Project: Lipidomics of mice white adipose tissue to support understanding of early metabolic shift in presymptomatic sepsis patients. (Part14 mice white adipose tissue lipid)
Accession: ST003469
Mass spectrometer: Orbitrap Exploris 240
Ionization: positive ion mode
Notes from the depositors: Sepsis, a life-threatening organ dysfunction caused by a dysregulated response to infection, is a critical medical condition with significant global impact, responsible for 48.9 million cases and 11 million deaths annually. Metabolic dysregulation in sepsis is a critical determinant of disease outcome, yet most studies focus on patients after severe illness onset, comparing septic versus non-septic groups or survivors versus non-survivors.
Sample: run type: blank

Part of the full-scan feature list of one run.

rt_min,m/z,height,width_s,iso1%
3.76,731.535,5.7e4,44,-
3.76,1130.838,5.3e4,29,-
3.76,464.431,5.0e4,95,-
3.77,1013.751,6.9e4,63,-
3.77,956.712,5.1e4,28,-
3.78,720.540,1.2e5,50,-
3.78,341.353,1.1e5,4,-
3.79,806.242,7.6e4,7,-
3.80,808.242,5.0e4,6,-
3.82,1100.813,5.7e4,48,-
3.83,778.916,1.5e5,47,-
3.83,833.242,5.0e4,116,-
3.85,659.984,5.6e4,71,-
3.86,612.162,1.2e5,5,-
3.86,614.162,5.3e4,8,-
3.90,1130.335,6.2e4,47,-
3.90,1159.356,6.0e4,36,-
3.92,360.324,5.2e4,4,-
3.93,1014.253,6.4e4,30,-
3.94,704.010,5.1e4,74,-
3.95,779.586,5.3e4,54,-
3.96,1101.316,7.5e4,23,-
3.98,778.584,1.1e5,46,-
4.00,419.316,9.9e4,30,34
4.00,441.297,6.8e4,25,-
4.03,492.405,9.2e4,25,-
4.03,439.275,4.9e4,3,-
4.07,398.399,5.7e4,3,-
4.08,852.235,1.3e5,3,-
4.09,853.233,1.2e5,3,67
4.11,1188.377,5.6e4,50,-
4.13,549.149,2.1e5,5,53
4.13,601.374,5.3e4,131,-
4.14,327.093,5.4e4,4,-
4.16,519.139,1.7e5,5,48
4.21,568.174,7.8e4,5,-
4.22,744.224,5.0e4,25,-
4.25,854.231,5.9e4,3,49
4.31,798.598,9.1e4,33,-
4.31,1074.307,5.5e4,113,-
4.31,535.837,5.0e4,37,-
4.32,672.130,9.7e4,14,-
4.32,617.717,5.4e4,12,-
4.35,817.945,1.1e5,40,-
4.35,617.466,7.7e4,31,-
4.35,1158.855,4.9e4,24,-
4.36,299.079,6.7e4,10,-
4.37,837.292,1.1e5,39,-
4.37,356.071,6.0e4,9,-
4.37,654.211,5.9e4,5,-
4.38,797.929,1.0e5,48,139
4.38,633.093,6.3e4,7,-
4.40,817.276,9.5e4,20,-
4.40,674.129,5.0e4,17,-
4.41,617.160,8.6e4,8,-
4.42,695.021,5.0e4,15,-
4.43,549.150,1.8e5,4,-
4.43,550.150,1.3e5,4,49
4.46,552.197,1.5e5,5,49
4.46,673.131,5.3e4,14,-
4.50,829.583,1.6e5,5,64
4.50,857.614,6.1e4,3,53
4.51,817.609,1.2e5,52,-
4.51,843.602,9.2e4,3,36
4.53,632.227,5.3e4,38,-
4.56,595.137,7.3e4,5,-
4.58,798.932,6.5e4,38,-
4.58,447.283,4.8e4,74,-
4.62,837.627,7.0e4,37,-
4.63,836.958,1.3e5,48,-
4.64,836.199,7.8e4,20,79
4.73,736.541,5.3e4,14,-
4.74,875.987,1.0e5,31,-
4.75,832.295,1.3e5,5,-
4.75,833.295,1.1e5,5,78
4.75,836.626,9.7e4,26,-
4.75,855.971,9.5e4,39,133
4.75,661.248,9.0e4,11,-
4.75,797.162,8.9e4,5,73
4.75,741.195,8.9e4,5,-
4.75,742.196,7.6e4,5,63
4.75,646.988,5.3e4,28,-
4.75,774.561,5.2e4,9,-
4.75,724.041,5.0e4,19,-
4.76,818.281,2.0e5,13,-
4.76,661.497,8.8e4,30,-
4.76,748.542,8.1e4,10,-
4.76,981.598,4.9e4,52,-
4.76,631.977,4.9e4,4,-
4.78,875.318,9.5e4,30,72
4.78,660.997,6.0e4,13,-
4.78,840.126,5.7e4,26,-
4.79,856.974,6.1e4,19,-
4.79,217.105,6.1e4,69,-
4.79,731.534,5.4e4,7,-
4.79,964.709,5.2e4,44,-
4.79,880.261,4.9e4,7,-
4.82,640.195,1.3e5,5,-
4.82,641.196,9.3e4,4,57
4.87,266.927,4.8e4,43,-
4.88,856.640,9.0e4,43,-
4.90,875.653,1.2e5,43,-
4.93,895.000,1.0e5,45,-
4.96,537.313,9.9e4,4,-
4.96,646.738,7.4e4,22,-
5.00,894.665,7.7e4,15,-
5.02,686.181,9.2e4,6,64
5.06,676.010,6.0e4,28,-
5.06,661.750,5.7e4,19,-
5.07,675.759,6.6e4,36,-
5.14,736.540,6.6e4,31,-
5.14,818.238,5.9e4,9,66
5.15,895.338,8.5e4,31,-
5.16,675.508,5.9e4,48,-
5.16,681.845,4.8e4,10,-
5.20,928.249,6.9e4,5,52
5.22,914.013,7.8e4,29,-
5.23,447.346,6.6e4,106,-
5.23,736.204,5.0e4,16,-
5.24,690.771,5.0e4,29,-
5.26,914.347,9.4e4,39,83
5.30,690.269,6.3e4,35,-
5.33,462.147,1.9e5,7,39
5.33,915.016,6.2e4,20,-
5.34,895.669,5.1e4,48,-
5.37,681.846,6.2e4,19,-
5.40,934.360,5.5e4,35,-
5.40,746.044,5.1e4,25,-
5.41,623.168,1.0e5,5,58
5.41,668.226,7.1e4,7,60
5.42,745.547,5.0e4,5,123
5.42,721.862,4.9e4,5,-
5.46,721.529,5.3e4,15,-
5.47,704.516,9.2e4,55,-
5.47,738.707,5.7e4,17,-
5.48,933.694,1.0e5,17,30
5.48,789.577,5.5e4,24,-
5.53,738.540,8.0e4,8,45
5.54,953.710,5.6e4,39,-
5.55,704.779,8.8e4,34,-
5.55,755.718,4.8e4,21,-
5.63,748.044,5.4e4,17,-
5.66,731.034,5.7e4,13,-
5.68,748.380,7.0e4,13,-
5.68,933.360,6.0e4,45,-
5.69,765.392,7.5e4,9,-
5.69,748.214,7.3e4,15,-
5.69,723.863,5.7e4,6,-
5.71,952.707,8.1e4,23,113
5.71,724.038,6.9e4,20,-
5.71,719.791,5.3e4,17,-
5.71,662.498,5.1e4,34,101
5.71,731.369,5.0e4,5,-
5.72,714.216,1.2e5,9,56
5.73,746.149,8.2e4,20,65
5.73,789.575,7.0e4,14,-
5.74,731.202,4.9e4,13,143
5.75,934.029,9.4e4,33,-
5.75,742.244,6.5e4,6,72
5.76,719.290,7.5e4,32,-
5.76,757.887,7.2e4,13,-
5.76,636.479,5.3e4,52,-
5.77,719.540,7.2e4,32,-
5.77,782.235,5.9e4,12,-
5.77,748.148,5.3e4,17,-
5.78,705.031,7.9e4,40,-
5.78,682.180,5.5e4,38,-
5.78,765.559,5.4e4,29,-
5.78,740.708,4.8e4,13,-
5.80,972.055,6.6e4,26,-
5.80,719.038,5.5e4,26,-
5.80,615.455,5.3e4,46,-
5.82,953.376,1.0e5,17,-
5.82,733.548,8.5e4,18,-
5.82,765.057,6.7e4,14,-
5.82,774.898,5.0e4,22,-
5.83,733.800,8.6e4,28,-
5.83,716.521,6.2e4,26,-
5.84,906.259,5.0e4,209,-
5.85,774.562,5.3e4,33,-
5.87,626.216,1.1e5,8,59
5.87,740.876,6.8e4,19,-
5.87,973.058,5.9e4,22,-
5.91,856.633,5.0e4,14,-
5.92,734.051,7.5e4,30,-
5.94,440.410,6.8e4,6,-
5.94,733.370,5.9e4,9,87
5.95,665.499,5.0e4,26,47
5.96,726.199,5.9e4,20,-
5.98,972.724,8.1e4,34,-
5.98,748.558,6.2e4,4,-
5.99,910.217,5.6e4,15,91
5.99,750.883,4.8e4,13,-
6.05,847.605,1.1e5,7,-
6.05,775.065,6.5e4,18,-
6.05,784.572,6.3e4,20,-
6.05,798.594,5.1e4,5,-
6.06,750.549,6.3e4,28,-
6.07,775.231,5.5e4,5,-
6.07,791.909,5.2e4,7,-
6.08,972.389,9.2e4,26,-
6.08,868.645,5.9e4,32,-
6.08,848.603,5.0e4,5,-
6.09,681.495,5.4e4,26,-
6.09,817.609,4.8e4,24,-
6.10,736.541,5.2e4,27,-
6.11,898.169,5.1e4,40,-
6.12,748.562,9.3e4,16,-
6.12,784.405,6.8e4,13,-
6.12,750.716,5.5e4,22,-
6.12,792.076,4.9e4,13,71
6.13,748.311,1.0e5,22,49
6.13,801.584,6.1e4,9,-
6.13,551.346,5.4e4,22,-
6.13,735.706,4.8e4,12,-
6.15,906.314,1.2e5,7,85
6.15,767.560,9.3e4,11,-
6.15,839.625,6.2e4,31,-
6.15,731.535,6.0e4,9,-
6.15,748.059,5.8e4,18,-
6.15,734.302,5.2e4,32,-
6.16,878.283,2.2e5,6,75
6.16,760.225,1.0e5,15,-
6.16,893.301,9.2e4,9,-
6.16,894.298,8.8e4,9,-
6.16,539.147,5.1e4,7,-
6.17,991.736,9.4e4,22,95
6.17,752.885,6.3e4,7,-
6.17,477.302,5.5e4,173,77
6.17,743.211,5.5e4,6,86
6.17,871.181,5.4e4,4,86
6.17,784.906,5.2e4,9,-
6.17,701.193,5.1e4,6,-
6.17,784.739,5.1e4,14,-
6.18,767.727,7.4e4,8,-
6.18,701.856,5.0e4,7,-
6.18,740.222,4.9e4,24,-
6.19,735.872,6.7e4,9,-
6.20,879.643,5.1e4,4,-
6.21,760.391,9.4e4,13,-
6.21,760.553,7.8e4,7,-
6.22,992.070,7.1e4,13,-
6.22,752.718,6.3e4,16,-
6.22,777.401,4.9e4,27,-
6.23,734.051,5.4e4,5,-
6.23,992.405,5.3e4,32,-
6.25,760.055,5.7e4,14,-
6.27,770.230,6.5e4,9,-
6.29,777.074,5.4e4,40,-
6.29,991.402,5.2e4,38,-
6.30,1011.084,8.5e4,13,-
6.31,794.245,7.6e4,9,-
6.32,755.557,1.0e5,10,56
6.32,762.562,7.1e4,15,102
6.34,770.063,7.6e4,11,-
6.34,745.880,5.1e4,16,-
6.35,715.215,6.4e4,5,66
6.36,714.214,8.6e4,5,-
6.36,753.218,6.6e4,9,-
6.36,763.322,5.1e4,15,-
6.38,818.593,5.9e4,38,-
6.39,1010.747,6.3e4,17,77
6.40,769.896,5.3e4,18,-
6.41,753.058,7.1e4,38,-
6.41,1011.419,6.7e4,32,-
6.41,745.714,6.6e4,5,-
6.41,786.908,5.1e4,11,79
6.41,738.542,5.0e4,27,-
6.43,779.569,6.4e4,7,-
6.43,721.204,5.9e4,26,76
6.45,745.547,7.0e4,41,-
6.45,804.255,5.5e4,7,-
6.49,769.729,6.2e4,11,-
6.49,755.221,5.6e4,19,-
6.50,762.821,7.4e4,20,-
6.52,779.737,7.1e4,5,-
6.52,803.919,5.8e4,29,-
6.54,777.581,7.7e4,37,-
6.54,780.509,7.5e4,7,47
6.54,770.231,5.4e4,15,-
6.55,764.542,1.4e5,7,54
6.55,779.571,6.0e4,19,-
6.55,724.041,5.6e4,54,-
6.56,779.403,5.0e4,13,-
6.56,978.761,4.9e4,64,-
6.57,376.396,1.5e5,4,-
6.57,777.331,7.2e4,25,-
6.57,758.583,6.2e4,7,-
6.57,772.566,5.9e4,32,-
6.57,581.192,5.6e4,11,-
6.59,803.752,6.3e4,12,-
6.60,580.192,8.8e4,10,-
6.63,779.905,5.7e4,12,-
6.63,720.538,5.2e4,89,-
6.63,777.833,5.1e4,16,-
6.65,706.521,5.2e4,3,-
6.66,772.232,6.3e4,17,-
6.66,789.244,6.3e4,34,103
6.66,772.065,5.7e4,15,-
6.67,796.581,8.0e4,4,-
6.67,1030.766,5.8e4,36,-
6.69,789.077,6.9e4,10,78
6.69,796.748,5.3e4,19,-
6.70,772.400,5.8e4,19,-
6.71,1001.286,4.9e4,69,-
6.75,813.592,6.7e4,16,-
6.76,1030.431,5.5e4,37,-
6.76,747.882,4.9e4,13,-
6.79,755.054,5.8e4,5,-
6.86,781.906,5.7e4,12,-
6.86,806.094,5.3e4,13,-
6.88,781.738,4.9e4,6,-
6.90,791.842,8.2e4,35,-
6.93,806.256,6.0e4,13,-
6.93,764.894,5.7e4,17,-
6.95,792.092,7.7e4,34,-
6.96,799.251,5.2e4,13,-
6.97,760.628,1.4e5,8,45
6.97,765.061,6.3e4,21,-
6.97,806.422,6.0e4,13,-
6.97,822.600,5.5e4,7,-
6.97,782.239,5.3e4,11,-
6.98,737.641,1.6e5,9,-
6.98,774.902,5.4e4,18,-
6.99,782.079,7.6e4,32,-
6.99,823.267,6.4e4,8,97
6.99,687.507,5.3e4,30,-
7.01,1049.778,8.4e4,22,-
7.01,760.224,5.9e4,11,-
7.01,1050.113,5.6e4,32,-
7.04,806.599,7.3e4,39,-
7.04,759.569,5.4e4,19,-
7.05,757.722,6.6e4,9,-
7.05,662.498,5.6e4,66,-
7.06,740.550,6.5e4,23,-
7.07,792.344,4.9e4,28,-
7.08,953.582,4.8e4,94,-
7.09,662.233,6.6e4,6,-
7.12,774.565,8.4e4,24,-
7.12,798.919,5.4e4,16,-
7.12,806.100,4.9e4,13,-
7.12,798.264,4.8e4,15,-
7.14,774.734,6.3e4,17,-
7.15,767.230,5.0e4,7,-
7.16,1069.461,6.4e4,26,-
7.16,520.486,6.0e4,65,-
7.18,791.588,8.0e4,44,-
7.18,750.219,6.6e4,10,68
7.18,806.353,6.2e4,32,-
7.18,757.555,5.5e4,27,-
7.18,816.263,5.3e4,18,-
7.19,799.084,6.9e4,15,-
7.19,767.397,6.0e4,12,-
7.19,1069.126,5.8e4,27,-
7.20,760.199,1.2e5,8,-
7.20,761.199,1.1e5,7,62
7.21,806.854,6.1e4,7,-
7.21,808.591,5.9e4,31,-
7.21,816.096,5.2e4,16,-
7.21,833.108,4.9e4,9,-
7.24,784.241,5.3e4,28,-
7.24,736.542,4.8e4,32,-
7.25,750.552,5.0e4,18,-
7.25,898.169,4.9e4,50,-
7.27,784.408,5.1e4,32,-
7.30,767.229,5.1e4,5,94
7.31,782.575,5.2e4,17,-
7.31,832.941,4.8e4,6,-
7.32,716.520,6.5e4,10,-
7.32,784.576,6.5e4,31,-
7.32,777.072,5.5e4,28,-
7.32,760.226,5.3e4,4,-
7.34,801.420,4.8e4,11,-
7.35,821.364,5.5e4,26,-
7.39,801.086,4.9e4,18,-
7.42,825.603,5.2e4,18,-
7.47,1088.807,5.1e4,28,-
7.48,801.587,5.6e4,18,-
7.49,1088.473,5.5e4,39,-
7.53,821.113,7.2e4,26,-
7.53,820.863,5.6e4,30,-
7.53,816.262,5.0e4,9,-
7.54,718.529,6.4e4,8,-
7.54,759.898,5.4e4,39,-
7.54,818.595,5.4e4,36,-
7.59,794.082,5.4e4,14,77
7.59,769.565,5.0e4,9,-
7.61,701.193,4.9e4,28,-
7.64,758.570,6.3e4,13,-
7.66,827.938,5.0e4,13,-
7.69,835.875,6.8e4,21,-
7.72,745.548,5.7e4,44,-
7.73,835.622,6.8e4,36,-
7.75,984.236,5.3e4,20,-
7.78,986.235,5.4e4,22,-
7.81,803.588,6.6e4,8,78
7.82,700.234,6.7e4,11,61
7.84,1006.721,5.9e4,23,-
7.85,640.588,9.2e4,19,46
7.90,835.373,6.8e4,22,-
